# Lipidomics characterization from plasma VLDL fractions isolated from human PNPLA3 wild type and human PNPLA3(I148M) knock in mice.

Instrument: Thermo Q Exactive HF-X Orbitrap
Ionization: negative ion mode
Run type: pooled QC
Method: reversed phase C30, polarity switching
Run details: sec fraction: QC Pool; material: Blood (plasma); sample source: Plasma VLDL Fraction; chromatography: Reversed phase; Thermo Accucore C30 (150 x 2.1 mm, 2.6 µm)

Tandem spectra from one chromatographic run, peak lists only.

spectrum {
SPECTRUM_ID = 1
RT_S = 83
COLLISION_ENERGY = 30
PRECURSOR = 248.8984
ProductMz	intensity
248.9735	100
249.0044	1
248.9014	1
248.9436	1
}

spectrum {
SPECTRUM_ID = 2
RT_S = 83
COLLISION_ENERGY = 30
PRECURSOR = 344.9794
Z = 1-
ProductMz	intensity
280.9834	100
222.6729	39
222.6874	26
69.1883	17
212.5871	15
75.3355	15
67.1596	15
162.4798	15
70.4846	14
226.6399	14
131.1022	14
61.2862	13
262.5156	13
183.8708	13
85.2210	13
180.2538	13
59.5764	13
54.6570	12
}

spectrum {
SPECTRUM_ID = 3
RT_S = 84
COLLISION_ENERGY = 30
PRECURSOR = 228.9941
ProductMz	intensity
112.9845	100
68.9945	24
182.9881	11
196.9155	4
}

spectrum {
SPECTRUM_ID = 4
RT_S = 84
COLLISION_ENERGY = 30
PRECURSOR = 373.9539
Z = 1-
ProductMz	intensity
328.9564	100
160.8415	6
225.1400	5
103.9189	5
292.3274	5
322.8527	4
102.1146	4
}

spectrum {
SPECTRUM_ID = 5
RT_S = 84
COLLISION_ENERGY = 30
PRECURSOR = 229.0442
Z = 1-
ProductMz	intensity
112.9845	100
68.9945	25
182.9882	10
}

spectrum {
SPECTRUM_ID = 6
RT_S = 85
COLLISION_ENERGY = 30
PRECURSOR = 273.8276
ProductMz	intensity
179.8400	100
112.9845	22
273.8278	18
238.8585	4
}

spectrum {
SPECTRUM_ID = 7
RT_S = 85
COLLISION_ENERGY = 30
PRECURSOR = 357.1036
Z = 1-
ProductMz	intensity
248.9735	100
114.9352	76
112.9845	53
68.9946	11
312.9115	10
121.0287	4
}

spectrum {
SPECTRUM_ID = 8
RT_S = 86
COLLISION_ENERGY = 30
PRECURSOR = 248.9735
ProductMz	intensity
248.9735	100
249.0043	1
248.9435	1
249.0458	1
}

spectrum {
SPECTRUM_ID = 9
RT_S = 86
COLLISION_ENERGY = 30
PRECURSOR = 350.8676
ProductMz	intensity
248.9735	100
350.8670	8
}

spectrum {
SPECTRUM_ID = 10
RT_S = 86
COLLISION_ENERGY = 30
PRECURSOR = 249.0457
ProductMz	intensity
248.9736	100
248.9430	1
249.0039	1
248.9495	1
248.9972	1
}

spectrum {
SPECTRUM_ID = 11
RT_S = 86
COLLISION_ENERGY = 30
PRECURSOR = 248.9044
ProductMz	intensity
248.9735	100
248.9428	1
248.9972	1
248.9494	1
249.0036	1
}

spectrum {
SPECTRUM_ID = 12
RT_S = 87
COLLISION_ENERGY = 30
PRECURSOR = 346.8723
ProductMz	intensity
248.9735	100
346.8722	7
}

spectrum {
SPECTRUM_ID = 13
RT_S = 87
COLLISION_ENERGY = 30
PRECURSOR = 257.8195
ProductMz	intensity
221.8422	100
212.9107	60
219.8454	46
115.9198	46
100.9325	33
118.9233	26
99.9247	19
163.8698	18
112.9846	16
144.9227	13
224.2003	7
68.9946	6
119.9311	4
}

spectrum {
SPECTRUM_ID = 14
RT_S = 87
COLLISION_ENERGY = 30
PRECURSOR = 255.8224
ProductMz	intensity
219.8454	100
112.9845	7
161.8738	5
}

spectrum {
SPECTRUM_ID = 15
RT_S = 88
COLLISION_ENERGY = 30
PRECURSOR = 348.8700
ProductMz	intensity
248.9735	100
348.8700	7
}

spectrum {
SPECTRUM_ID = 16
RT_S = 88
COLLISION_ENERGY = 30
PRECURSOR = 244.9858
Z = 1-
ProductMz	intensity
180.9889	100
118.9231	10
}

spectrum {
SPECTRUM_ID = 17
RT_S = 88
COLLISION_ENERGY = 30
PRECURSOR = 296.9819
ProductMz	intensity
112.9845	100
68.9945	18
}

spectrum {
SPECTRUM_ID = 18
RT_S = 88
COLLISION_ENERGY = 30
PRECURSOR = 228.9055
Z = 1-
ProductMz	intensity
112.9846	100
68.9945	24
182.9882	10
196.9156	5
}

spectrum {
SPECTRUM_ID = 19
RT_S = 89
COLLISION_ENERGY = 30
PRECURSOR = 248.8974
ProductMz	intensity
248.9735	100
249.0043	1
248.9433	1
}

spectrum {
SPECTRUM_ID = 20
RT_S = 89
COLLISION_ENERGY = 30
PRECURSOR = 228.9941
ProductMz	intensity
112.9845	100
68.9945	25
182.9881	10
196.9156	5
}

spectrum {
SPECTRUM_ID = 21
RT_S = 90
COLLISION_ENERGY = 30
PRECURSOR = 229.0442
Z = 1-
ProductMz	intensity
112.9845	100
68.9945	25
182.9881	9
196.9156	5
}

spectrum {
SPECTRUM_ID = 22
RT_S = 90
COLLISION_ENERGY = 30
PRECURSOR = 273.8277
ProductMz	intensity
179.8400	100
112.9845	22
273.8278	13
238.8580	4
}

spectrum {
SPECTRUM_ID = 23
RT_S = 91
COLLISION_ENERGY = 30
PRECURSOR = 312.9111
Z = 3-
ProductMz	intensity
248.9735	100
114.9352	82
144.9641	8
223.1310	6
312.9130	5
}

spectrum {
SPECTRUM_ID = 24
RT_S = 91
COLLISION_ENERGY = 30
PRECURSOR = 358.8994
ProductMz	intensity
248.9735	100
116.9335	66
314.9087	10
108.0064	5
54.9527	5
168.0954	5
250.7608	4
}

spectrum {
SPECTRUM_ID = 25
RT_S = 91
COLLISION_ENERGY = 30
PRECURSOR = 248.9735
ProductMz	intensity
248.9735	100
248.9425	1
248.9973	1
248.9011	1
}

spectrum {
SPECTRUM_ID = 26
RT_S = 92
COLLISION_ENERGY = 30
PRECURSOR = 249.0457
ProductMz	intensity
248.9735	100
249.0044	1
248.9436	1
248.9496	1
249.0491	1
}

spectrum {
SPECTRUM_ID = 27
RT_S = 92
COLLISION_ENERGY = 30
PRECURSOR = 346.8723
ProductMz	intensity
248.9735	100
346.8722	7
}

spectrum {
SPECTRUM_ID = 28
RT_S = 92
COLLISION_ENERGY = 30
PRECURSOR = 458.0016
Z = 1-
ProductMz	intensity
369.0138	100
221.1267	51
413.0037	28
399.9957	9
384.9725	8
379.0163	8
61.0448	8
71.0713	7
71.9484	7
236.7565	7
232.8843	7
89.1111	6
50.0022	6
202.9191	6
}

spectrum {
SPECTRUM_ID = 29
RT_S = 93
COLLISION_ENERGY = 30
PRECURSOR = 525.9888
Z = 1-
ProductMz	intensity
112.9845	100
68.9946	33
480.9917	14
332.9538	5
406.7960	5
353.8816	5
469.0478	4
479.7580	4
116.8416	4
325.7871	4
170.7920	4
}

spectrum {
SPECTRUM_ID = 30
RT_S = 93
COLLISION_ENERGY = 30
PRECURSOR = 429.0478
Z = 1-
ProductMz	intensity
429.0479	100
385.0585	42
221.7875	30
341.0677	16
221.7736	14
271.1068	9
225.1577	9
112.9313	8
63.9470	8
136.8314	8
132.8367	8
70.9569	7
}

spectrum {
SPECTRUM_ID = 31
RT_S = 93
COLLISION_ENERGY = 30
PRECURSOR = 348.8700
ProductMz	intensity
248.9735	100
348.8698	6
}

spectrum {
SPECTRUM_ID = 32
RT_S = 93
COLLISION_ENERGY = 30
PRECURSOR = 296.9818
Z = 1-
ProductMz	intensity
112.9845	100
68.9945	19
222.0276	6
}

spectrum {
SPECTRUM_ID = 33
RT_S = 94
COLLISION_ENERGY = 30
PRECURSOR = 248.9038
ProductMz	intensity
248.9735	100
248.9426	1
248.9494	1
249.0036	1
248.9972	1
}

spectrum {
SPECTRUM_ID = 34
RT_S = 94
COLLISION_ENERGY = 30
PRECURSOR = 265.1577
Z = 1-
ProductMz	intensity
78.9579	100
181.0631	62
265.1601	56
96.9590	27
224.7744	14
219.8460	12
224.7860	8
181.0240	7
62.9546	6
93.0539	6
136.1428	6
59.9511	5
66.0699	5
}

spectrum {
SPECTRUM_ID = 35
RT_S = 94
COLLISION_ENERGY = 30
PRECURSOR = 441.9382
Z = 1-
ProductMz	intensity
293.8999	100
441.9381	79
224.0045	64
219.8812	30
145.8616	29
291.9028	28
112.9846	22
109.0633	20
327.1652	19
197.2367	19
217.0825	17
117.8700	17
190.2188	17
}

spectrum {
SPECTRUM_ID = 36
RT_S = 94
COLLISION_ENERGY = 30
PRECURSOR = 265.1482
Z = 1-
ProductMz	intensity
265.1482	100
78.9579	68
181.0630	48
96.9589	26
223.9903	6
91.0778	4
132.8786	4
215.2484	4
217.0312	4
142.9956	3
}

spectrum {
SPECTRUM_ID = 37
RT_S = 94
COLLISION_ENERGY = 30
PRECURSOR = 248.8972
ProductMz	intensity
248.9735	100
248.9430	1
248.9971	1
248.9006	1
248.9493	1
}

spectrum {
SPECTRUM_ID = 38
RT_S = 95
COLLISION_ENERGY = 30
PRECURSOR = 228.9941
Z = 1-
ProductMz	intensity
112.9846	100
68.9945	25
182.9881	10
196.9157	5
}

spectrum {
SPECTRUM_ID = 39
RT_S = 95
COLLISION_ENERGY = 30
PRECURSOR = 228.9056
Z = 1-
ProductMz	intensity
112.9845	100
68.9945	23
182.9879	9
196.9154	5
228.9056	4
}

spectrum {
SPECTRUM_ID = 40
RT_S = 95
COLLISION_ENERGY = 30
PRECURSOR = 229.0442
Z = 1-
ProductMz	intensity
112.9846	100
68.9945	24
182.9882	10
196.9157	5
}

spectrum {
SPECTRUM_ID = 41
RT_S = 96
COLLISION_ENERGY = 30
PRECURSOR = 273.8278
ProductMz	intensity
179.8399	100
112.9845	25
273.8275	14
}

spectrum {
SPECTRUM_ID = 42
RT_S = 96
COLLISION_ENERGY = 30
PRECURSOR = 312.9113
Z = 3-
ProductMz	intensity
248.9735	100
114.9352	81
91.0209	9
144.9639	8
223.1305	5
312.9114	5
}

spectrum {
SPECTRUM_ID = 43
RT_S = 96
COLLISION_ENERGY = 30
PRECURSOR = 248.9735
ProductMz	intensity
248.9736	100
248.9431	1
248.9495	1
248.9973	1
248.9022	1
249.0040	1
}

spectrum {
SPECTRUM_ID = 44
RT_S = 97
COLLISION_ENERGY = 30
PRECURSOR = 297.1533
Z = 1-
ProductMz	intensity
112.9845	100
297.1532	41
68.9945	21
}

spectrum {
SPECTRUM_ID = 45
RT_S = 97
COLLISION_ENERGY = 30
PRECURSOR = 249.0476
ProductMz	intensity
248.9735	100
248.9433	1
248.9496	1
249.0043	1
249.0444	1
}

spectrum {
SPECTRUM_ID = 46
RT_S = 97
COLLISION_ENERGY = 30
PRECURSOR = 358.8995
ProductMz	intensity
248.9735	100
116.9334	65
314.9094	11
112.9846	8
225.1324	5
225.1526	4
}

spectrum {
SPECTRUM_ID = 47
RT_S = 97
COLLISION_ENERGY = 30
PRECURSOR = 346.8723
ProductMz	intensity
248.9735	100
346.8722	6
}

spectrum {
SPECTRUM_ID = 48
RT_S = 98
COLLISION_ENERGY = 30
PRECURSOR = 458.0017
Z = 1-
ProductMz	intensity
369.0137	100
413.0046	39
221.1356	21
399.9951	17
221.1221	8
367.0016	7
384.9724	6
220.9761	6
63.0379	5
146.9560	4
}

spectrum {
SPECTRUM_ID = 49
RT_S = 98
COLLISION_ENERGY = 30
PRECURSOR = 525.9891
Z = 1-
ProductMz	intensity
112.9846	100
68.9945	30
480.9901	11
224.9099	7
332.9535	6
387.0038	5
}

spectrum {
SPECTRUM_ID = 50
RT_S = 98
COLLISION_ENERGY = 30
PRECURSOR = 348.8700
ProductMz	intensity
248.9735	100
348.8699	6
}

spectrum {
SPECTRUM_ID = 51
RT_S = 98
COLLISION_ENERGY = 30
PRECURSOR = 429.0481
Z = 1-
ProductMz	intensity
429.0479	100
385.0591	52
224.1530	18
341.0681	13
86.0779	6
233.0516	5
58.0253	5
212.9531	5
}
